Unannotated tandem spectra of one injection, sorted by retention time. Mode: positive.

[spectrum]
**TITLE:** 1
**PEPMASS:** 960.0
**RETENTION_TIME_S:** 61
m/z	Relative intensity
67.5	0.043
136.2	0.043
161.1	0.050
535.5	0.037
844.5	0.043
852.0	0.037
896.6	0.053
912.5	0.037
915.2	0.038
960.0	1.000
960.2	0.035

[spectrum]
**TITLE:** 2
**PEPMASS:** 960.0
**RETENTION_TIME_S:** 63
m/z	Relative intensity
419.4	0.055
580.7	0.113
726.2	0.086
730.5	0.050
777.6	0.052
807.6	0.054
815.6	0.048
822.5	0.065
822.7	0.050
832.9	0.061
837.2	0.062
866.6	0.047
896.6	0.065
955.6	0.055
960.0	1.000

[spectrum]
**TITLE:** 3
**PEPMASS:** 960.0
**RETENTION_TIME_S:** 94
m/z	Relative intensity
134.0	0.046
289.2	0.064
307.1	0.048
321.2	0.055
468.1	0.048
644.0	0.060
648.7	0.069
691.9	0.054
730.4	0.054
745.2	0.053
754.7	0.060
759.2	0.046
781.1	0.044
797.7	0.048
816.3	0.048
820.7	0.050
828.8	0.044
829.0	0.049
869.7	0.043
871.7	0.050
888.0	0.045
891.9	0.059
916.6	0.045
959.8	0.040
960.0	1.000

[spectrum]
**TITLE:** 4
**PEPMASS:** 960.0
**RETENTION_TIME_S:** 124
m/z	Relative intensity
258.0	0.056
372.4	0.074
757.7	0.071
767.8	0.064
783.6	0.050
825.8	0.055
832.7	0.072
840.7	0.055
848.9	0.050
849.2	0.052
866.9	0.056
873.7	0.059
904.8	0.060
919.2	0.063
922.0	0.044
927.0	0.055
960.0	1.000
960.1	0.048

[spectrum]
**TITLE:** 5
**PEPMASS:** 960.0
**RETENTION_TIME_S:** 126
m/z	Relative intensity
555.8	0.059
604.1	0.050
619.7	0.055
666.2	0.055
694.3	0.047
725.8	0.062
790.4	0.066
805.2	0.051
859.4	0.048
867.6	0.050
942.4	0.074
958.0	0.035
960.0	1.000

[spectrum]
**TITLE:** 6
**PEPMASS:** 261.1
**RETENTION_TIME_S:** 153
m/z	Relative intensity
71.9	0.063
135.2	0.092
145.4	0.082
150.9	0.066
155.7	0.075
163.0	0.067
166.9	0.072
174.0	0.088
176.9	0.083
177.9	0.058
180.0	0.058
181.0	0.064
181.1	0.061
184.0	0.070
185.0	0.066
185.0	0.066
186.9	0.080
197.1	0.070
199.0	0.060
203.9	0.080
207.4	0.058
219.9	0.058
242.9	0.075
244.9	0.095
259.1	0.127
259.2	0.069
261.0	0.072
261.1	1.000

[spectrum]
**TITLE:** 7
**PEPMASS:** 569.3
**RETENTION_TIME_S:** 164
m/z	Relative intensity
154.5	0.054
300.1	0.069
339.9	0.063
353.9	0.074
397.2	0.054
447.0	0.061
465.8	0.063
486.0	0.064
512.0	0.077
529.5	0.063
545.5	0.061
569.3	1.000
569.4	0.051

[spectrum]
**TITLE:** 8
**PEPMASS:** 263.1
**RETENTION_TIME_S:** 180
m/z	Relative intensity
116.9	0.081
120.1	0.070
135.0	0.056
139.0	0.073
147.1	0.061
147.8	0.063
150.1	0.080
156.0	0.081
160.9	0.080
173.1	0.068
176.4	0.066
178.1	0.056
194.0	0.070
197.1	0.056
197.9	0.065
198.4	0.058
199.5	0.059
204.1	0.056
216.1	0.083
220.9	0.061
233.9	0.065
234.1	0.073
235.5	0.091
240.1	0.061
243.2	0.068
261.1	0.840
263.1	0.070
263.1	1.000

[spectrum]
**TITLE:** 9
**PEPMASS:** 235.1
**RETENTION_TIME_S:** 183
m/z	Relative intensity
55.2	0.052
93.4	0.052
98.0	0.060
121.0	0.059
122.1	0.063
135.1	0.116
140.8	0.053
144.0	0.060
151.9	0.050
158.1	0.052
159.1	0.061
167.5	0.082
185.0	0.056
186.9	0.081
192.0	0.050
192.1	0.067
194.1	0.061
195.0	0.060
195.1	0.057
205.1	0.053
207.9	0.060
215.0	0.052
216.9	0.056
219.2	0.059
219.9	0.063
222.4	0.050
233.1	0.072
235.1	1.000

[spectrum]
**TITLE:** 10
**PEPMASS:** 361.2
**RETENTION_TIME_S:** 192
m/z	Relative intensity
85.2	0.051
157.1	0.058
170.9	0.050
177.1	0.078
206.9	0.060
226.9	0.072
229.4	0.078
255.2	0.058
255.9	0.050
258.9	0.051
261.9	0.060
263.0	0.057
275.1	0.051
276.9	0.078
282.9	0.057
283.2	0.061
285.6	0.081
293.1	0.051
299.2	0.052
302.9	0.045
312.9	0.064
319.9	0.085
329.3	0.062
330.1	0.091
341.1	0.045
359.2	0.089
361.2	1.000
361.2	0.196

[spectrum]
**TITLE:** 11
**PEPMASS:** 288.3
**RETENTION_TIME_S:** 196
m/z	Relative intensity
102.1	0.059
103.1	0.058
112.1	0.062
123.1	0.057
144.1	0.068
147.1	0.059
149.1	0.054
152.4	0.058
160.1	0.070
161.1	0.057
167.0	0.071
189.2	0.055
196.0	0.067
205.1	0.068
209.1	0.063
212.0	0.066
218.0	0.057
226.1	0.057
231.1	0.057
233.0	0.064
238.9	0.064
241.0	0.066
255.0	0.055
262.9	0.075
273.2	0.128
282.7	0.082
286.3	0.192
288.3	1.000

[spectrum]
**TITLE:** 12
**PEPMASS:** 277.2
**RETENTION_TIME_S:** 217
m/z	Relative intensity
83.0	0.060
110.1	0.088
116.9	0.059
123.9	0.067
127.5	0.069
139.2	0.065
142.3	0.079
148.5	0.066
163.0	0.073
182.0	0.055
182.9	0.057
184.1	0.066
199.0	0.079
205.1	0.059
210.9	0.063
211.0	0.060
219.1	0.062
230.0	0.059
231.5	0.074
233.1	0.062
234.0	0.086
234.1	0.059
236.6	0.062
239.5	0.065
275.1	0.095
275.2	0.116
277.1	0.059
277.2	1.000

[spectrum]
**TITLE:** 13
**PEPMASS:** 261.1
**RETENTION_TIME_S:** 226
m/z	Relative intensity
108.0	0.068
130.1	0.093
134.0	0.065
149.1	0.070
156.4	0.070
165.0	0.086
170.8	0.078
177.0	0.073
180.9	0.079
185.9	0.062
203.1	0.070
204.0	0.065
207.1	0.079
219.1	0.061
219.9	0.087
221.7	0.076
222.1	0.084
229.6	0.061
233.1	0.098
235.0	0.059
237.0	0.070
237.1	0.067
242.0	0.070
258.3	0.062
259.1	0.068
259.1	0.065
260.7	0.067
261.1	1.000

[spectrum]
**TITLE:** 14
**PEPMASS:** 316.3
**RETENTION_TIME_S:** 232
m/z	Relative intensity
155.9	0.103
177.0	0.117
187.0	0.092
199.9	0.098
210.0	0.085
215.0	0.085
215.9	0.085
227.0	0.092
231.0	0.092
231.9	0.119
237.9	0.089
265.4	0.112
270.1	0.126
270.9	0.110
272.9	0.080
274.2	0.114
280.1	0.108
296.1	0.094
314.2	0.078
316.2	0.119
316.2	0.465
316.3	1.000

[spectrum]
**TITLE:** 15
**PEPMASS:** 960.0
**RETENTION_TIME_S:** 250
m/z	Relative intensity
177.0	0.064
225.1	0.064
226.9	0.072
233.1	0.084
245.1	0.065
259.2	0.074
314.2	0.070
365.9	0.064
478.1	0.070
486.9	0.085
616.8	0.064
640.7	0.072
809.3	0.072
815.5	0.099
838.2	0.065
846.9	0.072
848.7	0.075
868.7	0.069
879.8	0.104
881.1	0.069
884.2	0.064
890.8	0.099
898.3	0.079
904.3	0.082
925.8	0.080
957.1	0.077
960.0	1.000
960.1	0.082

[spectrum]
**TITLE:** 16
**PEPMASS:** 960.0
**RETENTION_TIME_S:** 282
m/z	Relative intensity
125.1	0.094
135.1	0.078
159.0	0.088
227.0	0.125
267.1	0.072
371.2	0.097
477.8	0.078
527.8	0.123
540.8	0.070
545.2	0.086
557.8	0.080
566.9	0.088
794.8	0.082
820.2	0.086
855.8	0.082
858.7	0.074
878.8	0.101
881.9	0.076
887.7	0.097
888.2	0.082
892.8	0.082
893.4	0.076
905.1	0.086
905.4	0.105
908.3	0.082
915.9	0.074
960.0	1.000
960.1	0.074

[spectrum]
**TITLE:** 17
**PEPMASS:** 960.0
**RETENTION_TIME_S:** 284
m/z	Relative intensity
226.9	0.061
241.0	0.066
353.1	0.068
373.1	0.076
441.0	0.062
562.8	0.062
622.0	0.076
634.6	0.075
658.0	0.071
661.2	0.069
715.1	0.062
784.3	0.071
786.1	0.088
795.5	0.069
801.7	0.061
815.2	0.078
836.6	0.081
848.6	0.071
850.0	0.081
854.2	0.081
874.2	0.064
876.8	0.062
882.0	0.076
883.8	0.062
908.3	0.073
915.7	0.085
958.4	0.071
960.0	1.000

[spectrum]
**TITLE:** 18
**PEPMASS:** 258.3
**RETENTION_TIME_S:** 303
m/z	Relative intensity
46.2	0.076
110.8	0.078
115.1	0.089
119.1	0.097
119.1	0.081
126.0	0.100
131.1	0.081
133.1	0.085
144.1	0.087
153.0	0.089
159.0	0.091
165.1	0.076
170.0	0.093
171.1	0.080
189.0	0.114
190.0	0.099
207.4	0.112
216.2	0.085
216.9	0.106
218.0	0.095
227.9	0.078
240.1	0.076
256.2	0.078
256.3	0.087
256.3	0.144
258.2	0.102
258.2	0.080
258.3	1.000

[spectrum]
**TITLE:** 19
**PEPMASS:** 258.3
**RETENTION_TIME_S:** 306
m/z	Relative intensity
130.1	0.073
135.0	0.066
139.1	0.070
144.0	0.066
149.1	0.063
165.2	0.078
166.2	0.086
176.1	0.071
177.3	0.073
181.0	0.063
189.0	0.076
189.2	0.083
194.5	0.068
198.9	0.064
205.7	0.080
212.0	0.068
214.9	0.073
218.9	0.090
220.1	0.081
232.9	0.093
237.1	0.073
243.1	0.076
251.1	0.073
256.2	0.098
256.3	0.149
256.3	0.064
258.2	0.073
258.3	1.000

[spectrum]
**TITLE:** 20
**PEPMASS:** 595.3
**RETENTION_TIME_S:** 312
m/z	Relative intensity
149.0	0.055
235.1	0.059
254.1	0.050
278.9	0.046
321.2	0.054
326.0	0.059
361.2	0.049
361.2	0.053
438.1	0.057
441.0	0.050
457.8	0.057
464.8	0.054
479.0	0.049
486.9	0.062
490.9	0.059
493.2	0.066
509.3	0.050
518.8	0.061
537.0	0.053
550.4	0.066
574.1	0.053
575.2	0.051
589.9	0.050
595.2	1.000

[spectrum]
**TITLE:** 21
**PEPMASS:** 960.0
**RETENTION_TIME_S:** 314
m/z	Relative intensity
244.9	0.071
304.3	0.071
448.9	0.092
554.8	0.102
562.7	0.077
616.7	0.077
684.9	0.114
744.0	0.122
784.8	0.083
797.9	0.110
802.4	0.106
813.7	0.083
829.6	0.081
835.0	0.086
843.8	0.092
846.9	0.098
852.2	0.086
852.4	0.079
853.7	0.081
859.9	0.073
861.1	0.079
879.2	0.075
879.9	0.073
880.2	0.116
885.8	0.090
904.8	0.090
913.8	0.075
960.0	1.000

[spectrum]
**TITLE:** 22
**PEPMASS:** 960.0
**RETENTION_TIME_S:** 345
m/z	Relative intensity
319.1	0.069
365.1	0.075
366.9	0.069
372.2	0.062
475.9	0.065
487.2	0.067
528.2	0.069
584.8	0.060
659.3	0.062
665.7	0.079
670.9	0.060
772.3	0.095
810.9	0.072
813.3	0.074
837.7	0.069
843.8	0.074
860.3	0.065
866.7	0.064
869.7	0.060
871.7	0.075
873.2	0.069
881.7	0.080
883.2	0.060
915.4	0.075
915.9	0.082
916.4	0.072
958.0	0.085
960.0	1.000

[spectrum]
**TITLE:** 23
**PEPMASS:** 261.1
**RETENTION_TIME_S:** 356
m/z	Relative intensity
145.0	0.070
173.0	0.054
179.0	0.062
179.9	0.061
180.0	0.062
182.0	0.066
188.1	0.049
192.9	0.065
201.4	0.062
214.7	0.052
218.9	0.052
219.0	0.055
219.5	0.059
219.9	0.062
228.0	0.065
229.2	0.052
237.0	0.052
240.6	0.080
244.5	0.061
252.4	0.063
259.0	0.061
259.1	0.063
259.1	0.107
259.3	0.202
261.1	0.075
261.1	1.000
261.2	0.038

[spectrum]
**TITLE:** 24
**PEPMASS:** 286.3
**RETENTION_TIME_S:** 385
m/z	Relative intensity
68.1	0.047
75.7	0.047
102.0	0.045
105.0	0.047
112.3	0.051
117.2	0.053
123.1	0.061
131.6	0.056
144.1	0.057
146.1	0.065
157.1	0.051
158.0	0.051
159.0	0.046
160.3	0.055
185.9	0.048
220.9	0.076
235.2	0.047
240.6	0.064
240.9	0.044
241.4	0.056
252.6	0.072
266.2	0.056
268.1	0.048
268.3	0.046
284.3	0.072
284.3	0.093
286.2	0.056
286.3	1.000

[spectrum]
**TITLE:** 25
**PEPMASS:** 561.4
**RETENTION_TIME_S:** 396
m/z	Relative intensity
94.2	0.068
134.0	0.066
135.1	0.100
207.1	0.073
288.9	0.153
337.1	0.084
354.9	0.087
357.0	0.062
385.2	0.077
387.2	0.068
415.2	0.091
418.9	0.086
422.0	0.064
424.9	0.116
425.9	0.177
435.4	0.075
468.0	0.094
473.8	0.086
496.8	0.068
497.5	0.068
499.1	0.086
519.5	0.068
534.8	0.123
537.3	0.078
561.1	0.070
561.3	0.105
561.4	1.000
561.5	0.062

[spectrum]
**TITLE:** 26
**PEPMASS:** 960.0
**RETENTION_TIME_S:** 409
m/z	Relative intensity
50.1	0.078
159.0	0.081
174.0	0.103
227.0	0.125
325.1	0.072
362.9	0.090
441.9	0.067
540.8	0.074
547.1	0.081
723.9	0.090
776.0	0.065
789.3	0.070
814.3	0.072
825.3	0.065
840.2	0.105
847.3	0.070
851.4	0.083
856.7	0.067
872.3	0.067
877.8	0.072
882.2	0.087
885.8	0.076
891.3	0.067
902.9	0.083
905.3	0.076
906.7	0.144
911.7	0.078
960.0	1.000

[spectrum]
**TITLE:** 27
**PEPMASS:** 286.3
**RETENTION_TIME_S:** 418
m/z	Relative intensity
68.9	0.026
73.7	0.023
92.0	0.020
107.0	0.027
113.1	0.022
131.6	0.022
146.1	0.021
174.2	0.025
175.7	0.027
188.9	0.025
190.1	0.030
204.9	0.031
217.2	0.022
218.4	0.021
220.9	0.035
221.0	0.024
223.0	0.021
227.2	0.029
228.2	0.025
237.3	0.031
240.2	0.023
268.3	0.022
269.2	0.022
275.1	0.022
284.2	0.030
284.3	0.102
284.3	0.030
286.3	1.000

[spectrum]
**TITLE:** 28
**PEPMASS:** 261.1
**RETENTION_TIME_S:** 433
m/z	Relative intensity
122.1	0.047
125.1	0.054
131.1	0.057
135.1	0.051
156.1	0.043
163.1	0.039
165.1	0.061
180.0	0.040
187.1	0.047
194.1	0.040
206.1	0.040
208.7	0.040
218.9	0.080
221.1	0.045
223.0	0.039
232.2	0.039
241.5	0.045
245.1	0.039
257.1	0.113
258.1	0.059
258.3	0.083
259.0	0.043
259.1	0.043
259.2	0.052
259.3	0.067
261.0	0.063
261.1	0.043
261.1	1.000

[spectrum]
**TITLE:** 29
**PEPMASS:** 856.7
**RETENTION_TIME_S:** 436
m/z	Relative intensity
97.6	0.065
131.8	0.059
159.0	0.059
226.9	0.161
245.2	0.066
262.3	0.111
263.2	0.107
280.3	0.076
281.2	0.057
298.3	0.079
369.1	0.070
385.2	0.057
640.6	0.057
658.6	0.076
676.6	0.180
677.6	0.078
677.6	0.070
694.6	1.000
695.6	0.590
696.6	0.288
726.3	0.060
746.8	0.057
764.7	0.066
780.3	0.065
786.8	0.065
853.6	0.069
856.7	0.099
856.9	0.095

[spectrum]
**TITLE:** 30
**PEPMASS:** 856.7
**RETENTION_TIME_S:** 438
m/z	Relative intensity
227.0	0.251
250.2	0.096
275.2	0.092
280.3	0.171
281.3	0.102
288.9	0.094
298.3	0.165
299.3	0.153
358.0	0.100
378.4	0.096
430.9	0.114
439.4	0.147
528.9	0.110
648.8	0.092
676.6	0.296
677.6	0.125
694.6	1.000
694.8	0.094
695.6	0.949
696.2	0.098
696.6	0.165
730.0	0.098
761.3	0.096
781.5	0.092
786.9	0.108
854.5	0.120
856.7	0.198
856.7	0.171

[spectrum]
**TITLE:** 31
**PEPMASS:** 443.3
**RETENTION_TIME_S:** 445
m/z	Relative intensity
177.1	0.089
185.7	0.098
207.0	0.069
214.9	0.063
236.7	0.069
275.1	0.083
288.9	0.112
305.9	0.089
312.3	0.089
328.9	0.069
334.9	0.065
366.2	0.083
383.2	0.092
383.2	0.080
389.0	0.078
396.1	0.071
396.9	0.092
400.9	0.063
402.5	0.078
402.9	0.065
420.3	0.063
440.5	0.080
441.3	0.292
441.3	0.080
441.8	0.072
443.2	0.087
443.3	0.082
443.3	1.000

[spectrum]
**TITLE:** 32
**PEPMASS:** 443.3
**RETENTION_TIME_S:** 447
m/z	Relative intensity
128.1	0.049
171.1	0.060
227.0	0.049
259.2	0.049
264.9	0.048
279.1	0.045
288.9	0.033
304.9	0.045
305.9	0.050
307.9	0.045
315.1	0.044
326.9	0.053
357.2	0.053
361.2	0.053
380.2	0.047
382.8	0.052
393.5	0.047
395.2	0.053
409.3	0.052
440.2	0.055
441.2	0.043
441.3	0.070
441.3	0.120
441.8	0.065
443.2	0.041
443.3	1.000
443.4	0.096

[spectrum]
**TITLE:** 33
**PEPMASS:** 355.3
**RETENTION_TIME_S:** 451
m/z	Relative intensity
129.6	0.064
155.6	0.055
159.0	0.052
220.9	0.057
232.9	0.059
240.5	0.052
253.1	0.057
269.9	0.067
277.1	0.062
288.9	0.105
295.0	0.056
295.2	0.059
295.3	0.076
307.2	0.070
311.3	0.049
321.1	0.063
331.3	0.073
332.3	0.099
337.3	0.071
350.9	0.052
352.7	0.077
353.3	0.066
355.2	0.050
355.3	1.000

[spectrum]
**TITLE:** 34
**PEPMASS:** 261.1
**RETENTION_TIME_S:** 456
m/z	Relative intensity
51.5	0.065
55.4	0.067
118.1	0.061
120.3	0.055
121.7	0.055
129.1	0.077
140.9	0.064
162.0	0.065
176.2	0.068
181.0	0.074
182.9	0.057
187.1	0.083
187.2	0.083
191.0	0.062
194.9	0.060
196.9	0.055
205.2	0.055
208.1	0.091
218.1	0.086
219.1	0.067
224.1	0.058
227.6	0.086
238.5	0.083
238.9	0.057
243.1	0.055
258.3	0.064
259.3	0.077
261.1	1.000

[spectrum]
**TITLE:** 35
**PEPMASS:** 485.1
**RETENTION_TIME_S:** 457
m/z	Relative intensity
53.0	0.063
167.0	0.063
192.0	0.079
207.1	0.074
214.1	0.087
286.9	0.065
293.1	0.086
311.2	0.069
319.1	0.061
354.1	0.065
398.8	0.071
401.1	0.079
418.9	0.073
420.2	0.068
424.9	0.081
447.8	0.090
456.2	0.095
457.3	0.071
466.0	0.074
466.8	0.086
472.8	0.074
475.3	0.099
477.1	0.095
482.3	0.082
483.3	0.113
483.4	0.071
485.1	1.000
485.3	0.208

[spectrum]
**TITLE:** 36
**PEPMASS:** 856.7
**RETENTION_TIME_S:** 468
m/z	Relative intensity
50.8	0.030
159.0	0.037
171.2	0.036
227.0	0.051
262.2	0.073
263.2	0.084
278.2	0.030
280.3	0.119
281.3	0.049
298.3	0.045
316.3	0.035
360.9	0.031
373.0	0.034
416.0	0.036
574.6	0.030
640.6	0.033
656.9	0.033
676.6	0.114
677.6	0.085
678.6	0.043
694.6	1.000
694.7	0.037
695.6	0.406
696.6	0.177
697.6	0.064
721.8	0.034
854.6	0.043
856.7	0.103

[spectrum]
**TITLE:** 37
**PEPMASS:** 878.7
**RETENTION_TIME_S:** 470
m/z	Relative intensity
159.0	0.040
183.0	0.039
344.1	0.041
357.1	0.046
400.9	0.039
438.1	0.042
506.3	0.041
579.7	0.047
649.8	0.041
682.4	0.045
795.6	0.042
850.5	0.046
874.4	0.052
875.7	0.066
876.1	0.057
876.5	0.040
877.2	0.058
878.7	1.000
878.8	0.062

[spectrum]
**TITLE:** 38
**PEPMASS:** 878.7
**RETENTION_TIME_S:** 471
m/z	Relative intensity
157.0	0.041
159.0	0.038
203.1	0.042
225.1	0.051
226.9	0.104
242.9	0.048
282.9	0.047
283.0	0.052
292.9	0.044
362.9	0.036
363.0	0.048
363.9	0.042
414.9	0.040
500.4	0.062
599.5	0.048
602.9	0.046
608.9	0.039
660.1	0.042
676.5	0.038
716.8	0.036
753.3	0.044
757.6	0.039
782.7	0.042
791.0	0.055
834.9	0.046
835.1	0.037
878.4	0.039
878.7	1.000

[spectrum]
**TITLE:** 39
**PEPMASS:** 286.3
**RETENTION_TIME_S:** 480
m/z	Relative intensity
92.7	0.047
101.1	0.042
113.1	0.052
125.1	0.080
147.1	0.046
159.1	0.056
173.2	0.043
178.2	0.068
204.0	0.062
213.2	0.046
214.9	0.052
220.9	0.099
221.0	0.050
230.2	0.049
237.9	0.042
244.2	0.047
246.9	0.059
251.2	0.067
252.2	0.053
281.2	0.055
283.7	0.046
284.1	0.052
284.3	0.148
284.3	0.144
286.3	1.000

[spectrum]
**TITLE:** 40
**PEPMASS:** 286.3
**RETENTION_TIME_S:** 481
m/z	Relative intensity
107.0	0.059
109.4	0.091
121.0	0.051
125.1	0.064
129.6	0.052
158.1	0.056
166.8	0.056
170.9	0.055
174.1	0.051
184.0	0.051
204.9	0.065
218.9	0.051
220.9	0.088
234.1	0.068
238.0	0.065
244.1	0.056
245.1	0.061
249.0	0.069
252.7	0.062
267.2	0.064
268.3	0.064
269.2	0.053
273.2	0.055
284.2	0.055
284.3	0.160
285.9	0.065
286.1	0.052
286.3	1.000

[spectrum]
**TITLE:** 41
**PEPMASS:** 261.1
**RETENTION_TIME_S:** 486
m/z	Relative intensity
113.0	0.075
122.8	0.045
127.0	0.049
135.1	0.051
163.1	0.053
178.0	0.059
184.0	0.045
192.0	0.043
203.0	0.062
205.0	0.057
211.0	0.052
213.5	0.047
238.5	0.082
239.0	0.064
241.1	0.045
259.1	0.053
259.1	0.101
259.2	0.047
259.2	0.057
259.3	0.051
260.9	0.058
261.0	0.043
261.1	0.136
261.1	1.000

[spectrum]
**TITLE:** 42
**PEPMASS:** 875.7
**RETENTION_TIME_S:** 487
m/z	Relative intensity
243.9	0.625
255.0	0.696
283.0	1.000
320.3	0.714
349.3	0.625
430.9	0.679
470.9	0.696
499.4	0.732
543.1	0.768
582.5	0.625
633.7	0.714
647.6	0.714
659.8	0.804
726.0	0.714
735.4	0.875
768.1	0.768
772.3	0.839
822.3	0.875
846.2	0.750
871.6	0.839
875.6	0.732

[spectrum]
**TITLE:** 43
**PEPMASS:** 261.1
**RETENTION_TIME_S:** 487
m/z	Relative intensity
45.1	0.048
67.4	0.053
85.8	0.048
105.9	0.055
149.1	0.048
153.2	0.063
158.9	0.060
165.0	0.078
171.0	0.057
183.1	0.061
203.9	0.048
203.9	0.059
205.2	0.087
222.0	0.053
222.6	0.063
228.0	0.047
229.5	0.065
259.1	0.045
259.1	0.059
259.2	0.059
259.3	0.167
261.0	0.055
261.1	1.000

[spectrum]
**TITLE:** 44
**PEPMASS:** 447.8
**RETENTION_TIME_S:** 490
m/z	Relative intensity
83.3	0.076
133.1	0.094
183.0	0.069
201.1	0.086
226.9	0.076
231.1	0.069
235.1	0.069
250.7	0.073
267.6	0.097
286.2	0.077
315.0	0.068
321.1	0.077
337.3	0.073
365.1	0.068
365.7	0.065
370.7	0.081
400.2	0.066
402.9	0.069
405.2	0.066
405.3	0.065
422.1	0.074
428.3	0.077
429.9	0.073
445.3	0.105
445.8	0.063
446.2	0.073
446.3	0.069
447.8	1.000

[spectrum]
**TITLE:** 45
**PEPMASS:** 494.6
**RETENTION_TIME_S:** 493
m/z	Relative intensity
135.0	0.069
176.7	0.069
177.1	0.097
220.9	0.099
227.0	0.252
272.1	0.108
283.2	0.071
288.9	0.265
313.0	0.075
321.2	0.068
342.9	0.071
347.0	0.071
356.9	0.115
362.9	0.068
381.3	0.075
385.2	0.075
411.1	0.080
439.8	0.069
447.8	0.077
448.3	0.099
448.8	0.086
453.8	0.068
457.6	0.102
463.3	0.075
475.3	0.071
492.8	0.104
494.3	0.080
494.6	1.000

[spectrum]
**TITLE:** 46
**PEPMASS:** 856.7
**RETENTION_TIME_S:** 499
m/z	Relative intensity
207.2	0.017
224.8	0.017
242.9	0.016
251.3	0.017
262.3	0.107
263.2	0.020
263.3	0.027
280.3	0.125
281.3	0.032
298.3	0.108
299.3	0.034
316.3	0.044
420.4	0.017
448.3	0.018
640.6	0.039
658.6	0.038
676.6	0.103
677.6	0.039
678.6	0.036
685.2	0.018
694.6	1.000
695.6	0.582
695.9	0.022
696.6	0.182
697.6	0.038
710.9	0.017
810.8	0.017
856.7	0.129

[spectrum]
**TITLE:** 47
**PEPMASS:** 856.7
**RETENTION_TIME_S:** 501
m/z	Relative intensity
51.2	0.017
111.1	0.018
159.0	0.027
219.2	0.018
227.0	0.020
262.3	0.120
263.3	0.035
264.2	0.023
280.3	0.156
280.3	0.017
281.3	0.032
298.3	0.072
316.3	0.022
396.4	0.016
480.4	0.021
658.6	0.029
659.6	0.021
676.6	0.140
677.6	0.111
678.6	0.026
694.6	1.000
695.1	0.021
695.6	0.530
696.6	0.023
696.6	0.120
697.6	0.025
838.7	0.020
856.7	0.206

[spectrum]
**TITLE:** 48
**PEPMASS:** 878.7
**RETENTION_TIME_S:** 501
m/z	Relative intensity
147.0	0.024
159.0	0.033
203.1	0.027
227.0	0.051
430.9	0.022
433.9	0.032
461.3	0.022
467.3	0.036
467.5	0.024
471.9	0.023
608.9	0.041
622.8	0.022
637.1	0.023
642.8	0.024
671.8	0.024
682.5	0.022
698.6	0.028
705.6	0.036
749.7	0.023
803.7	0.026
854.2	0.027
871.3	0.022
875.1	0.036
876.2	0.024
877.2	0.037
878.6	0.023
878.7	1.000
878.8	0.024

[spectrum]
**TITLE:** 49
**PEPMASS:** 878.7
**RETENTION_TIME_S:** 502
m/z	Relative intensity
84.4	0.014
159.0	0.017
177.6	0.014
201.0	0.014
227.0	0.025
266.0	0.021
270.0	0.016
298.3	0.016
362.9	0.015
376.8	0.015
469.9	0.015
480.7	0.016
494.6	0.021
500.3	0.014
558.8	0.018
716.6	0.018
741.7	0.014
748.3	0.017
768.7	0.014
778.6	0.030
806.8	0.018
823.5	0.018
855.9	0.016
875.6	0.016
876.2	0.023
877.0	0.024
878.5	0.014
878.7	1.000

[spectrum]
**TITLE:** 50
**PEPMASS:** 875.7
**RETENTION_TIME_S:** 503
m/z	Relative intensity
184.1	0.448
226.9	1.000
251.3	0.414
266.0	0.540
288.9	0.437
329.0	0.506
355.0	0.402
385.2	0.414
405.8	0.414
447.8	0.437
450.8	0.506
500.3	0.448
682.4	0.460
690.5	0.414
699.6	0.310
717.6	0.402
738.5	0.414
760.6	0.460
795.1	0.425
823.8	0.425
875.4	0.517

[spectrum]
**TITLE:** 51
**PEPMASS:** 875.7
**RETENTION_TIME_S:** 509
m/z	Relative intensity
135.0	0.597
148.0	0.625
159.0	0.500
226.9	1.000
243.9	0.667
353.9	0.556
366.2	0.611
391.8	0.597
430.9	0.500
447.9	0.736
448.3	0.569
462.4	0.514
474.4	0.556
482.4	0.611
501.3	0.389
645.8	0.500
679.8	0.639
684.5	0.597
698.6	0.958
699.6	0.639
702.9	0.486
716.6	0.347
733.6	0.500
760.8	0.500
788.3	0.500
870.3	0.500
873.6	0.542
875.6	0.486

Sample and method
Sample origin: Cyanobacteria
MS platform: maXis
Preparation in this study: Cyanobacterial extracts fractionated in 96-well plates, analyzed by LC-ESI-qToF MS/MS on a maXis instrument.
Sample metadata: method: LC-ESI-qToF MS/MS, maXis
Title: Cyanobacteria
MassIVE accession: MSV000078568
